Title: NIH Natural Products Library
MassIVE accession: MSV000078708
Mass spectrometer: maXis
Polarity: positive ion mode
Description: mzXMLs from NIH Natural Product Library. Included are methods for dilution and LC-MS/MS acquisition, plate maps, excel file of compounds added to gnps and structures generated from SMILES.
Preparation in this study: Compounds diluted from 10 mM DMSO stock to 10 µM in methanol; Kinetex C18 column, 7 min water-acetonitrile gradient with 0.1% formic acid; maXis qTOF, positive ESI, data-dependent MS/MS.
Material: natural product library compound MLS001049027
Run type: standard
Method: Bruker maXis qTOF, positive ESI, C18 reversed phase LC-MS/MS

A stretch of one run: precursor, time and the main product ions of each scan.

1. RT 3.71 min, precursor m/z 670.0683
peaks <- data.frame(peak_mz = c(374.146, 375.151, 213.101, 214.095, 119.983, 295.089, 256.881, 112.092, 376.156, 159.058, 183.957, 375.676, 122.913, 278.209, 360.903, 229.230, 372.712, 337.235, 350.133, 644.316, 132.987, 288.978, 373.350, 99.089, 162.067, 279.805, 507.706),
  h = c(100, 39, 10, 4, 3, 3, 3, 3, 3, 3, 2, 2, 2, 2, 2, 2, 2, 2, 2, 2, 2, 2, 2, 2, 2, 2, 2))

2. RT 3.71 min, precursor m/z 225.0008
peaks <- data.frame(peak_mz = c(98.968, 122.036, 154.983, 101.948, 157.077, 162.097, 181.997, 192.037, 220.040, 178.000, 217.004, 176.030, 148.077, 97.926, 183.962, 133.038, 162.974),
  h = c(100, 76, 76, 71, 67, 66, 66, 66, 60, 59, 57, 55, 53, 52, 43, 33, 9))

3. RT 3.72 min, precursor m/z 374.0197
peaks <- data.frame(peak_mz = c(213.100, 214.100, 259.131, 163.097, 154.899, 232.951, 198.887, 169.156, 291.110, 102.982, 122.069, 131.046, 177.180, 265.092, 121.059, 149.077, 158.118, 210.056, 217.095, 281.943, 160.077, 263.136, 101.074, 158.817, 250.925, 262.906, 165.086, 132.078, 180.815, 239.073, 344.311, 208.846),
  h = c(100, 23, 13, 12, 11, 11, 10, 10, 10, 9, 9, 9, 9, 9, 9, 9, 8, 8, 8, 8, 8, 8, 8, 8, 8, 8, 8, 7, 7, 7, 7, 6))

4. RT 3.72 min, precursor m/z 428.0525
peaks <- data.frame(peak_mz = c(132.081, 121.065, 130.065, 215.115, 133.085, 170.093, 263.122, 109.118, 302.026, 113.114, 130.946, 259.128, 129.959, 278.014, 120.915, 131.060, 198.087, 121.097, 135.003, 171.100, 203.091, 216.113, 252.156, 269.137, 116.048, 270.132, 122.069, 104.995, 412.081, 187.080, 390.140, 290.136, 132.005),
  h = c(100, 49, 36, 16, 13, 11, 11, 9, 9, 9, 9, 8, 8, 8, 7, 7, 7, 6, 6, 6, 6, 6, 6, 6, 6, 6, 5, 5, 5, 5, 5, 4, 4))

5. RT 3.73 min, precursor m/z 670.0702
peaks <- data.frame(peak_mz = c(374.146, 375.150, 213.100, 376.156, 371.050, 465.899, 475.892, 479.063, 452.969, 158.071, 443.115, 471.025, 392.128, 534.082, 112.086, 373.954, 204.079, 339.036, 283.131, 178.880, 375.086, 163.919, 367.993, 267.034, 584.060, 368.784, 509.017, 199.997, 390.105, 542.059, 364.428, 436.121, 191.899, 374.404, 374.066, 375.966),
  h = c(100, 37, 30, 11, 8, 8, 7, 7, 7, 6, 6, 6, 6, 6, 6, 6, 6, 6, 6, 5, 5, 5, 5, 5, 5, 4, 4, 4, 4, 4, 4, 4, 3, 3, 3, 3))

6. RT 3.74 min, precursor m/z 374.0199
peaks <- data.frame(peak_mz = c(213.100, 178.019, 371.150, 165.091, 163.858, 217.092, 345.764, 214.106, 149.079, 228.117, 177.883, 187.026, 201.777, 371.125, 196.054, 196.026, 191.121, 212.075, 184.784, 287.009, 215.108, 186.998, 278.279, 217.116, 151.044, 183.057, 228.072, 353.995, 219.096, 231.115, 281.933, 96.981, 160.008, 205.193, 316.313, 218.008),
  h = c(100, 15, 12, 12, 10, 9, 9, 9, 8, 8, 8, 8, 8, 7, 7, 7, 7, 6, 6, 6, 6, 6, 6, 6, 6, 6, 6, 6, 6, 6, 6, 5, 5, 5, 5, 5))

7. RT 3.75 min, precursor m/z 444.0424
peaks <- data.frame(peak_mz = c(132.081, 121.066, 133.082, 130.064, 215.119, 221.126, 375.141, 243.104, 374.142, 235.126, 285.135, 226.079, 220.123, 131.982, 198.119, 380.207, 122.920, 176.033, 222.133, 236.064, 408.128, 250.100, 115.842, 120.876, 187.080, 198.084, 285.126, 281.119, 151.076, 253.137, 216.125, 236.103, 174.896, 252.130, 144.084, 214.103),
  h = c(100, 62, 49, 39, 27, 25, 20, 19, 19, 16, 15, 14, 12, 12, 12, 12, 11, 11, 11, 11, 11, 10, 10, 10, 10, 10, 10, 9, 9, 9, 9, 9, 8, 8, 8, 8))

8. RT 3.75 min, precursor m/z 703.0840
peaks <- data.frame(peak_mz = c(352.165, 217.097, 374.148, 189.106, 333.365, 353.168, 174.089, 701.381, 142.059, 217.120, 160.073, 448.014, 126.133, 453.126, 375.154, 533.324, 219.103, 401.967, 190.102, 430.157, 495.153, 218.100, 479.242, 131.074, 134.059, 257.073, 354.169, 148.080, 162.922, 349.918, 660.027, 245.978, 336.837, 235.101, 573.069, 591.825),
  h = c(100, 55, 37, 27, 18, 18, 16, 16, 16, 15, 15, 14, 14, 14, 13, 13, 12, 12, 12, 12, 12, 12, 12, 11, 11, 11, 11, 11, 11, 11, 11, 11, 10, 10, 10, 10))

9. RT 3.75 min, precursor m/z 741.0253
peaks <- data.frame(peak_mz = c(390.121, 391.124, 375.148, 458.071, 225.225, 213.105, 277.924, 394.797, 374.144, 136.948, 346.327, 457.113, 222.174, 603.865, 708.833, 393.122, 354.272, 365.718, 273.045, 351.987, 420.891, 376.140, 342.887, 401.198, 641.148, 290.336, 431.864, 211.823, 392.124, 640.931, 187.778, 335.017, 469.942, 219.910, 391.360, 391.269),
  h = c(100, 81, 52, 19, 18, 17, 17, 17, 16, 16, 16, 16, 16, 15, 15, 14, 14, 14, 13, 13, 13, 12, 12, 12, 12, 11, 11, 11, 11, 11, 10, 9, 8, 7, 7, 7))

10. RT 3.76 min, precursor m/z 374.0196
peaks <- data.frame(peak_mz = c(213.099, 165.094, 135.040, 148.081, 151.071, 271.338, 295.353, 323.951, 280.785, 296.997, 271.154, 328.391, 150.068, 214.107, 228.138, 287.235, 191.147, 208.760, 102.974, 180.965, 132.085, 361.422, 313.206, 367.386, 333.173, 216.128, 370.437),
  h = c(100, 49, 40, 38, 36, 34, 32, 30, 30, 30, 29, 28, 27, 26, 25, 25, 24, 24, 23, 22, 18, 17, 16, 16, 14, 13, 7))

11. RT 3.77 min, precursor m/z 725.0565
peaks <- data.frame(peak_mz = c(374.147, 375.150, 213.099, 505.006, 374.225, 165.091, 476.088, 376.151, 369.025, 373.205, 164.179, 231.108, 321.977, 367.879, 275.910, 653.416, 148.019, 545.810, 373.131, 536.716, 548.832, 116.110, 377.341, 299.802, 466.083, 586.921, 451.919, 548.109, 372.989, 573.626, 258.158, 492.865, 425.842, 564.780, 378.145, 451.158),
  h = c(100, 41, 12, 6, 5, 4, 4, 4, 4, 4, 4, 4, 4, 4, 4, 4, 3, 3, 3, 3, 3, 3, 3, 3, 3, 3, 3, 3, 3, 3, 3, 3, 2, 2, 2, 2))

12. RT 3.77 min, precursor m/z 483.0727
peaks <- data.frame(peak_mz = c(121.066, 132.081, 130.068, 122.068, 236.101, 96.091, 481.252, 133.087, 319.938, 375.152, 250.123, 298.003, 187.087, 273.134, 313.192, 450.220, 307.149, 186.079, 318.158, 159.091, 266.858, 299.995, 454.898, 450.739, 131.071, 171.095, 347.161, 391.120),
  h = c(100, 67, 37, 34, 23, 22, 22, 21, 21, 21, 20, 19, 19, 17, 17, 17, 17, 16, 16, 15, 14, 14, 14, 14, 13, 12, 11, 4))

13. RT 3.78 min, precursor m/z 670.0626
peaks <- data.frame(peak_mz = c(374.149, 375.147, 213.098, 278.133, 372.654, 627.254, 299.086, 586.318, 373.669, 488.809, 444.944, 414.197, 143.118, 182.164, 497.192, 373.219, 376.163, 245.092, 450.183, 394.840, 583.262, 146.999, 469.143, 274.943, 369.453, 484.177, 182.806, 316.320, 592.745, 385.800, 272.769),
  h = c(100, 27, 11, 10, 9, 9, 7, 7, 7, 7, 7, 7, 6, 6, 6, 6, 6, 6, 6, 5, 5, 5, 4, 4, 4, 4, 3, 2, 2, 2, 2))

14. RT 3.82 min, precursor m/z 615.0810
peaks <- data.frame(peak_mz = c(319.142, 320.139, 221.030, 138.096, 221.122, 392.285, 300.078, 98.077, 319.219, 321.142, 559.302, 261.054, 299.878, 383.684, 289.973, 376.869, 175.001, 336.880, 319.066, 395.022, 530.793, 306.281, 613.340, 102.986, 321.106, 203.037, 365.934, 429.839, 307.058, 351.099, 599.085, 521.212, 322.291),
  h = c(100, 27, 12, 11, 11, 11, 11, 9, 9, 9, 9, 9, 9, 8, 8, 8, 7, 7, 7, 7, 7, 7, 7, 6, 6, 6, 6, 6, 6, 6, 5, 4, 2))

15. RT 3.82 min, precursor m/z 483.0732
peaks <- data.frame(peak_mz = c(121.066, 132.081, 187.083, 122.069, 188.090, 130.065, 103.059, 236.905, 273.134, 157.086, 159.093, 301.106, 112.951, 307.145, 136.081, 164.927, 123.067, 189.094, 353.901, 298.150, 185.071, 407.383, 149.911, 250.123, 346.149, 156.078, 318.156, 133.089, 226.952, 251.124, 302.147, 237.113, 319.134, 481.247, 347.776, 124.123),
  h = c(100, 60, 51, 40, 38, 29, 24, 23, 23, 22, 22, 21, 20, 19, 17, 16, 16, 16, 16, 16, 15, 15, 14, 14, 14, 13, 13, 12, 12, 12, 12, 11, 11, 11, 9, 7))

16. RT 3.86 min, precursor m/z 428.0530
peaks <- data.frame(peak_mz = c(132.080, 121.064, 130.065, 215.116, 133.084, 122.069, 216.116, 115.054, 170.098, 138.094, 104.054, 122.873, 97.906, 218.102, 221.133, 269.131, 195.080, 134.971, 225.093, 169.076, 187.085, 210.154, 117.056, 123.074, 131.068, 219.904, 261.101, 247.262, 99.008, 172.115),
  h = c(100, 37, 28, 14, 11, 5, 5, 5, 5, 4, 4, 3, 3, 3, 3, 3, 3, 3, 3, 3, 3, 3, 3, 3, 3, 3, 3, 3, 3, 3))

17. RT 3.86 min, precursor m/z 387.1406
peaks <- data.frame(peak_mz = c(205.129, 359.238, 346.182, 135.043, 204.082, 303.154, 185.976, 212.002, 199.187, 178.066, 178.115, 378.772, 175.107, 287.862, 226.931),
  h = c(100, 21, 19, 18, 18, 16, 15, 15, 14, 14, 13, 12, 11, 11, 10))

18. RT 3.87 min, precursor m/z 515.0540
peaks <- data.frame(peak_mz = c(132.078, 203.118, 121.066, 134.082, 133.084, 252.105, 151.071, 152.127, 196.885, 121.027, 159.061, 191.072, 250.960, 496.073, 252.137, 290.879, 408.815, 283.124, 158.061, 495.205, 146.067, 449.227, 186.984, 311.015, 319.034, 281.912, 513.309, 312.899, 402.142, 234.912, 372.954, 276.966, 305.310),
  h = c(100, 89, 86, 54, 51, 51, 46, 46, 46, 45, 45, 44, 44, 44, 43, 43, 43, 41, 38, 37, 35, 34, 33, 32, 32, 30, 30, 28, 22, 21, 20, 15, 5))

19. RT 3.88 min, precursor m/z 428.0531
peaks <- data.frame(peak_mz = c(132.081, 121.065, 215.118, 130.065, 133.083, 131.069, 115.053, 270.129, 122.069, 218.102, 117.061, 198.089, 269.129, 216.121, 263.120, 105.075, 138.088, 106.140, 104.052, 160.077, 148.863, 160.858, 221.129, 252.150, 132.142),
  h = c(100, 47, 25, 25, 13, 12, 9, 8, 8, 7, 7, 7, 6, 6, 5, 4, 4, 4, 4, 4, 3, 3, 3, 3, 3))

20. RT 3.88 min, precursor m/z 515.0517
peaks <- data.frame(peak_mz = c(132.083, 121.064, 191.082, 173.074, 252.137, 225.115, 133.086, 334.154, 156.038, 158.056, 218.858, 122.066, 174.068, 194.058, 266.124, 322.842, 216.131, 308.025, 157.083, 262.877, 130.070, 203.114, 367.112, 330.124, 364.949, 102.137, 277.115, 146.060, 351.143, 112.922, 133.015, 122.964, 427.293, 422.808),
  h = c(100, 64, 33, 33, 30, 30, 29, 25, 24, 24, 24, 23, 23, 23, 23, 23, 22, 22, 22, 22, 20, 20, 20, 19, 19, 19, 17, 16, 16, 12, 11, 10, 10, 7))

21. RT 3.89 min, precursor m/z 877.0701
peaks <- data.frame(peak_mz = c(450.185, 308.913, 451.183, 502.906, 301.134, 464.860, 477.879, 134.999, 437.773, 493.855, 631.003, 452.179, 547.122, 549.275, 431.842, 591.655, 656.437, 798.840, 632.764, 450.388, 537.920, 519.742, 714.189, 804.635, 450.659, 510.207, 498.293, 809.618),
  h = c(100, 25, 25, 22, 22, 21, 19, 18, 17, 16, 15, 15, 15, 14, 14, 14, 13, 13, 13, 12, 12, 11, 11, 10, 9, 9, 8, 6))

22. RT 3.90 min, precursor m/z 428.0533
peaks <- data.frame(peak_mz = c(132.081, 121.066, 130.066, 133.085, 215.117, 117.059, 104.051, 105.072, 263.117, 115.054, 122.068, 131.070, 170.097, 216.123, 269.129, 411.035, 129.905, 195.786, 185.044, 118.000, 123.081, 131.927, 134.086, 130.093, 143.076, 212.132, 96.922, 103.073, 264.131, 271.138),
  h = c(100, 37, 29, 16, 14, 8, 7, 6, 6, 5, 5, 3, 3, 3, 3, 3, 3, 2, 2, 2, 2, 2, 2, 2, 2, 2, 2, 2, 2, 2))

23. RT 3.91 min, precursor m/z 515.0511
peaks <- data.frame(peak_mz = c(121.065, 130.070, 177.101, 203.113, 158.965, 417.269, 112.022, 98.044, 216.140, 107.967, 117.060, 133.089, 326.989, 415.977, 332.134, 148.039, 331.855, 122.063, 204.122, 217.057, 394.868, 131.067, 412.873, 162.973, 99.931, 208.885, 429.897),
  h = c(100, 62, 54, 52, 51, 47, 46, 40, 39, 38, 38, 38, 37, 36, 34, 33, 33, 32, 32, 32, 32, 31, 26, 24, 22, 5, 5))

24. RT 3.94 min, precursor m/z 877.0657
peaks <- data.frame(peak_mz = c(450.179, 451.178, 374.150, 433.192, 638.238, 741.849, 462.811, 453.168, 461.818, 412.016, 500.227, 705.202, 422.088, 862.769, 364.022, 506.931, 537.897, 678.779, 531.156, 666.767, 452.164, 519.175, 475.124),
  h = c(100, 28, 22, 18, 17, 17, 16, 14, 14, 13, 13, 13, 13, 13, 12, 12, 12, 12, 10, 10, 9, 9, 8))

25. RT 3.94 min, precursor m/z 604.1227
peaks <- data.frame(peak_mz = c(175.038, 328.928, 346.923, 133.082, 330.113, 404.841, 313.904, 524.923, 194.927, 157.851, 361.100, 399.819, 131.076, 601.294, 323.830, 565.107, 437.931, 502.826, 507.254, 506.904),
  h = c(100, 86, 81, 74, 74, 72, 66, 66, 62, 59, 59, 59, 55, 55, 53, 47, 22, 17, 16, 9))

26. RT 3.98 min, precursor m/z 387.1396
peaks <- data.frame(peak_mz = c(205.131, 178.122, 206.134, 156.945, 223.142, 162.988, 180.997, 221.934, 156.972, 142.895, 263.081, 292.971, 185.060, 271.079, 303.983, 205.097, 179.122, 242.916, 309.116, 156.086, 318.889, 260.903, 369.404, 180.123, 204.182, 323.218, 211.805, 196.969, 116.069, 233.764, 197.081, 205.190, 193.997),
  h = c(100, 22, 16, 10, 9, 9, 9, 9, 8, 8, 8, 8, 7, 7, 7, 7, 7, 7, 7, 6, 6, 6, 5, 5, 5, 5, 5, 5, 4, 4, 4, 3, 3))

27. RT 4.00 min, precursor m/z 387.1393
peaks <- data.frame(peak_mz = c(205.131, 178.118, 206.134, 179.130, 186.925, 107.897, 152.005, 131.021, 207.059, 207.144, 196.138, 197.151, 205.056, 178.901, 353.295, 275.200),
  h = c(100, 30, 28, 10, 10, 9, 7, 7, 6, 6, 6, 6, 5, 3, 3, 3))

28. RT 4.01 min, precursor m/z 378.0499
peaks <- data.frame(peak_mz = c(132.082, 130.066, 122.069, 111.077, 170.053, 339.223, 134.978, 205.127, 146.060, 113.905, 211.099, 133.089, 180.109, 194.919, 111.051, 237.077, 309.175, 301.051, 319.973, 136.990, 314.712),
  h = c(100, 41, 21, 19, 19, 17, 16, 16, 16, 15, 14, 13, 13, 13, 13, 13, 12, 11, 11, 4, 2))

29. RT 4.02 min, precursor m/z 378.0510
peaks <- data.frame(peak_mz = c(132.081, 130.067, 121.064, 133.084, 105.069, 180.085, 197.081, 117.055, 131.073, 133.047, 114.054, 265.135, 103.061, 213.108, 115.049, 189.867, 95.013, 161.090, 122.070, 222.076, 273.150, 175.096, 219.117, 242.101, 205.118, 305.095, 133.986, 197.103, 375.275, 177.899),
  h = c(100, 64, 27, 17, 14, 9, 9, 8, 8, 8, 7, 7, 7, 7, 7, 7, 7, 6, 6, 6, 6, 6, 5, 5, 5, 5, 4, 4, 3, 2))

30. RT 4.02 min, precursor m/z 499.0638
peaks <- data.frame(peak_mz = c(132.081, 121.065, 130.065, 231.110, 159.089, 269.126, 115.053, 425.218, 332.141, 287.154, 158.059, 252.141, 193.036, 218.061, 132.014, 187.036, 205.127, 262.113, 356.245, 133.082, 317.124, 323.153, 187.091, 267.005, 324.073, 361.157, 229.098, 252.985, 342.228, 328.892, 442.303, 274.138, 390.057, 170.076, 187.055, 314.938),
  h = c(100, 61, 25, 22, 17, 16, 16, 15, 15, 14, 14, 14, 13, 13, 13, 13, 12, 12, 12, 11, 11, 11, 10, 10, 10, 9, 9, 9, 9, 9, 9, 8, 8, 7, 7, 7))

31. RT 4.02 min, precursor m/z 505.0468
peaks <- data.frame(peak_mz = c(121.068, 424.213, 206.947, 484.261, 187.087, 243.056, 129.887, 320.155, 129.058, 320.889, 130.064, 132.088, 212.025, 159.091, 438.815, 487.208, 281.118, 341.080, 154.093, 328.827, 122.067, 364.026, 323.264, 252.912, 366.159, 448.321, 450.904, 179.074, 313.904, 121.143, 289.265, 401.209, 479.246, 325.860),
  h = c(100, 55, 47, 46, 45, 45, 43, 43, 41, 41, 39, 39, 39, 38, 36, 35, 32, 32, 31, 31, 29, 29, 26, 25, 25, 25, 25, 20, 16, 14, 13, 10, 8, 5))

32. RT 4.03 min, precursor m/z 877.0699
peaks <- data.frame(peak_mz = c(450.184, 451.183, 452.178, 556.862, 211.921, 505.180, 182.015, 370.697, 453.198, 455.136, 433.163, 421.087, 450.917, 430.210, 453.965, 543.098, 320.907, 393.959, 521.226, 628.351, 180.189, 505.220, 720.794, 445.368, 610.676, 449.262, 453.151, 542.732, 332.936, 433.830, 686.142, 450.511, 293.120, 464.118, 454.885, 455.200),
  h = c(100, 46, 30, 13, 12, 12, 12, 11, 11, 11, 10, 9, 9, 8, 8, 8, 7, 7, 7, 7, 7, 7, 7, 6, 6, 6, 6, 6, 6, 6, 6, 5, 5, 5, 4, 4))

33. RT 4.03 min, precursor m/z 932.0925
peaks <- data.frame(peak_mz = c(450.182, 505.219, 452.191, 211.889, 724.786, 387.953, 507.258, 704.092, 724.957, 691.642, 256.151, 411.229, 706.725, 451.179, 810.692, 330.352, 506.810, 727.118, 346.153, 450.220, 674.079, 793.893, 654.841, 414.253, 506.219, 249.908, 509.223, 454.020, 635.641, 611.813, 549.079, 894.097, 478.915, 622.766, 626.646, 489.733),
  h = c(100, 58, 33, 30, 29, 24, 24, 23, 22, 22, 21, 21, 21, 21, 21, 20, 20, 20, 19, 19, 19, 19, 18, 17, 17, 17, 17, 16, 16, 16, 15, 15, 14, 14, 14, 12))

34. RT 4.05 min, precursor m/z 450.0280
peaks <- data.frame(peak_mz = c(160.084, 135.041, 291.112, 432.174, 132.085, 127.876, 149.026, 289.127, 182.013, 180.968, 106.067, 333.223, 201.071, 443.178, 159.081, 161.207, 236.073, 293.117, 290.112, 292.105, 319.118, 346.116, 310.879, 161.082, 238.080, 165.998, 298.085, 367.833, 408.984, 119.056, 445.973, 377.793, 127.004, 447.311),
  h = c(100, 69, 61, 58, 56, 54, 54, 51, 47, 46, 42, 41, 39, 34, 34, 34, 32, 32, 31, 31, 31, 31, 30, 29, 29, 28, 27, 27, 25, 22, 22, 18, 10, 9))

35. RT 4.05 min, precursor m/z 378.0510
peaks <- data.frame(peak_mz = c(132.080, 130.066, 121.063, 117.064, 133.083, 331.373, 146.060, 176.072, 188.061, 132.112, 223.065, 151.069, 132.051, 131.070, 166.087, 262.958, 126.055, 115.044, 157.097, 202.995, 258.187, 161.085, 103.051, 252.147, 300.151, 134.976, 133.960),
  h = c(100, 59, 24, 15, 15, 15, 15, 13, 13, 12, 12, 11, 11, 11, 11, 11, 10, 10, 10, 10, 9, 9, 8, 8, 7, 7, 7))

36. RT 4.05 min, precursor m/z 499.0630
peaks <- data.frame(peak_mz = c(132.081, 121.065, 231.105, 334.159, 130.066, 133.085, 140.998, 159.093, 134.101, 175.098, 229.068, 252.134, 175.146, 497.272, 109.060, 216.122, 132.850, 127.085, 213.038, 261.112, 135.082, 359.136, 289.117, 305.150, 371.810, 316.873, 258.130, 122.076, 158.056, 274.883, 383.977, 177.109, 98.873, 172.107, 322.149, 220.903),
  h = c(100, 85, 34, 27, 26, 25, 22, 21, 21, 20, 20, 20, 19, 19, 18, 18, 18, 17, 17, 16, 16, 16, 16, 16, 16, 15, 15, 14, 14, 14, 14, 14, 13, 13, 13, 12))

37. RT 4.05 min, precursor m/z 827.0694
peaks <- data.frame(peak_mz = c(450.177, 410.870, 318.167, 263.116, 428.203, 451.189, 579.816, 452.194, 750.226, 308.826, 418.404, 432.803, 102.986, 281.693, 597.197, 761.031, 662.104, 401.164, 635.741, 492.742, 723.024, 667.112, 121.069, 580.933, 746.230, 344.001, 400.174, 206.040, 763.245, 537.385, 399.035, 453.210, 550.054, 659.817, 825.372, 400.078),
  h = c(100, 30, 26, 26, 26, 26, 25, 25, 24, 23, 22, 22, 21, 21, 21, 21, 21, 20, 20, 19, 19, 18, 18, 18, 17, 16, 15, 15, 13, 12, 11, 11, 11, 9, 9, 9))

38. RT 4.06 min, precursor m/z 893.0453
peaks <- data.frame(peak_mz = c(466.158, 467.158, 468.166, 468.204, 355.273, 465.886, 450.193, 531.867, 191.015, 537.204, 692.800, 882.027, 469.147, 504.117, 506.098, 658.636, 511.917, 177.014, 291.110, 555.060, 421.794, 836.393, 452.181, 467.326, 451.192, 677.023, 731.962, 343.687, 817.040, 397.792, 644.771, 848.663, 540.097, 435.037, 469.928, 466.797),
  h = c(100, 51, 38, 19, 16, 15, 13, 13, 13, 12, 12, 12, 11, 10, 10, 10, 10, 10, 10, 10, 9, 9, 8, 8, 8, 8, 8, 8, 7, 7, 6, 6, 6, 4, 4, 3))

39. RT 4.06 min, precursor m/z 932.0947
peaks <- data.frame(peak_mz = c(505.222, 450.178, 132.089, 655.937, 571.893, 506.224, 695.742, 612.650, 681.754, 273.104, 282.184, 479.882, 506.300, 508.212, 450.224, 509.228, 702.974, 482.017, 452.187, 881.998, 504.081, 645.929, 727.167, 565.798, 250.900, 374.147, 549.765, 585.186, 720.794, 775.950, 503.143, 530.129, 488.853, 492.764, 704.050, 451.188),
  h = c(100, 88, 27, 26, 25, 25, 25, 23, 23, 21, 21, 21, 21, 21, 20, 18, 17, 17, 16, 16, 16, 15, 15, 14, 14, 13, 13, 12, 12, 12, 12, 12, 11, 11, 11, 10))

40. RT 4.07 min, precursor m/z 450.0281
peaks <- data.frame(peak_mz = c(160.089, 320.183, 228.935, 252.062, 320.297, 359.155, 325.228, 319.105, 207.010, 358.039, 291.108, 250.869, 413.254, 214.073, 434.187, 221.051, 329.188, 380.436, 395.374, 423.397, 295.763, 256.734, 245.991, 323.232, 167.115, 290.873),
  h = c(100, 74, 70, 59, 57, 55, 54, 53, 51, 51, 50, 49, 47, 46, 43, 42, 42, 41, 39, 37, 34, 30, 29, 29, 26, 18))
